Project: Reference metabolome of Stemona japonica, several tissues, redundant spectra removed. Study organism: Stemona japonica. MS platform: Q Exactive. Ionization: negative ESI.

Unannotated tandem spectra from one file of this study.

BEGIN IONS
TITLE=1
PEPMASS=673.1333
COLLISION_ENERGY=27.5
59.0136 511
59.9198 559
69.8957 999
79.0817 500
116.9297 584
137.0244 530
286.9881 536
404.8062 580
482.3582 528
END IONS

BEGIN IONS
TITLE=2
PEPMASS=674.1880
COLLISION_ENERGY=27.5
61.9883 999
END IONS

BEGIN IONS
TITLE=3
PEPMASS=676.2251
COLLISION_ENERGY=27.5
61.9883 999
END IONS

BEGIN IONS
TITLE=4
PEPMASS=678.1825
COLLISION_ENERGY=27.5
61.9883 999
END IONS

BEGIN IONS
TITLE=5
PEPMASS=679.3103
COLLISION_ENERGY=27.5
59.0136 22
71.0136 17
113.0244 83
191.0557 44
197.0219 34
319.2278 26
473.2737 15
481.2805 544
482.2846 38
679.3091 999
END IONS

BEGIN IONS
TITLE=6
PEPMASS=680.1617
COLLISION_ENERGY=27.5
61.9882 999
259.9077 324
260.7401 309
408.4622 268
637.1954 375
END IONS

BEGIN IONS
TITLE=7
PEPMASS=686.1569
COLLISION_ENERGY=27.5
61.9882 451
243.0296 140
255.0304 106
271.0247 264
299.0191 273
300.0272 244
314.0429 326
315.0507 639
623.1609 999
624.1648 98
END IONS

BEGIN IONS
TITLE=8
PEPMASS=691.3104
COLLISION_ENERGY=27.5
59.0138 32
61.9882 74
71.0138 48
209.1182 999
210.1207 33
227.1285 119
235.0830 27
253.0944 43
445.2081 63
691.3094 158
END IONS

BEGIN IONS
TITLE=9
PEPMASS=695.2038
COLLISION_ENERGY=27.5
85.0294 53
93.0345 21
112.0165 23
113.0244 22
191.0559 999
194.9698 103
353.0873 194
END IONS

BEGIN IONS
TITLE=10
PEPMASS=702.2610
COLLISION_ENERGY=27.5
61.9883 999
END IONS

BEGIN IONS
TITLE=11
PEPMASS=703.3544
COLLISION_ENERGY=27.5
59.0138 128
319.2271 33
337.1073 32
481.2803 999
482.2837 72
643.3339 51
END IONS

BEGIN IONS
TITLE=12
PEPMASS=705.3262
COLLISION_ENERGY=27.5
59.0137 32
61.9883 999
71.0138 29
119.0502 31
209.1182 244
223.1339 220
227.1290 69
459.2222 57
667.2177 28
705.3259 125
END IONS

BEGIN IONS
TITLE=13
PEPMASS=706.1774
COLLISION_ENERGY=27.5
61.9883 999
93.0347 27
137.0244 57
505.1499 37
END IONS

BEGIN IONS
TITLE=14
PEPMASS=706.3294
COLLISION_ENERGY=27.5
61.9883 999
END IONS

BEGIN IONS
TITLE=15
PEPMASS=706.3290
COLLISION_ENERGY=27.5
61.9883 999
END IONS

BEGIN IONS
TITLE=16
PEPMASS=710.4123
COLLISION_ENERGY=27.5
59.0138 25
78.9589 24
152.9958 22
171.1026 999
209.1183 33
253.0922 61
277.2171 557
278.2201 30
407.1919 45
710.4050 68
END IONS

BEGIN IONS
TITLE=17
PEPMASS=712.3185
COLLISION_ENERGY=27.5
144.0452 92
146.0611 999
190.0503 53
201.1134 73
341.1959 50
359.2073 145
377.2180 194
383.2072 56
401.2179 47
712.3180 719
END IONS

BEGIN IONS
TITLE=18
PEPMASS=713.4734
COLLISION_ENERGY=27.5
113.9285 5
171.8624 5
229.2028 5
376.2877 5
390.9952 5
677.4959 17
713.4736 999
END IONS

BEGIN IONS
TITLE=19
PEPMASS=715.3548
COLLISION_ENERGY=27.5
59.0138 98
71.0139 38
163.1129 38
165.1284 34
191.1079 42
209.1182 999
210.1216 60
227.1286 97
253.0932 51
445.2083 81
END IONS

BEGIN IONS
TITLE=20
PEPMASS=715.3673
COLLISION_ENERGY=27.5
59.0136 143
61.9883 999
78.9590 445
96.9601 133
152.9959 370
279.2326 369
281.2481 249
397.1351 418
595.2880 410
715.3671 317
END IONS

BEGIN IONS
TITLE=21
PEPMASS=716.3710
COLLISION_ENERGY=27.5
61.9883 999
END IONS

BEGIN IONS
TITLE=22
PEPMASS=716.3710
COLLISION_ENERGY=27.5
61.9883 999
END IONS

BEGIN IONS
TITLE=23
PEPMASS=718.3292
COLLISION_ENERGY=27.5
61.9883 999
END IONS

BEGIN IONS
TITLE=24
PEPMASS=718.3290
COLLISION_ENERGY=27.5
61.9883 999
END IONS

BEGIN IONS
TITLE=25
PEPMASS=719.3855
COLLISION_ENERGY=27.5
59.0138 62
71.0138 39
83.0503 49
163.1129 50
209.1182 999
210.1214 50
227.1288 104
253.0926 133
273.1706 875
274.1743 52
END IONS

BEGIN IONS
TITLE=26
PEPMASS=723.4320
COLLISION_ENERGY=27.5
59.0138 38
71.0138 23
83.0502 45
163.1129 34
209.1183 999
210.1215 49
227.1289 109
253.0927 73
277.2171 461
278.2205 31
END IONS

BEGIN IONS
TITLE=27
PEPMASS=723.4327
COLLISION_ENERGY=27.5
59.0138 45
83.0502 35
101.0244 37
209.1183 756
210.1215 36
227.1290 103
235.0823 56
253.0929 88
277.2172 999
278.2205 70
END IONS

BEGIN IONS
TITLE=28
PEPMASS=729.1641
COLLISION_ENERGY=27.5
133.0295 32
134.0374 53
135.0452 235
161.0244 128
179.0348 208
189.0168 45
191.0559 210
201.0168 163
375.0693 999
376.0735 45
END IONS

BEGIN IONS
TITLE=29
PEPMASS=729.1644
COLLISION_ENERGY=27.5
133.0295 29
134.0375 54
135.0453 223
161.0244 133
179.0349 176
189.0165 33
191.0561 195
201.0170 133
375.0694 999
376.0730 40
END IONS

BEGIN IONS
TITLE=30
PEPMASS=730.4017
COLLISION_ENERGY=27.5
61.9883 999
END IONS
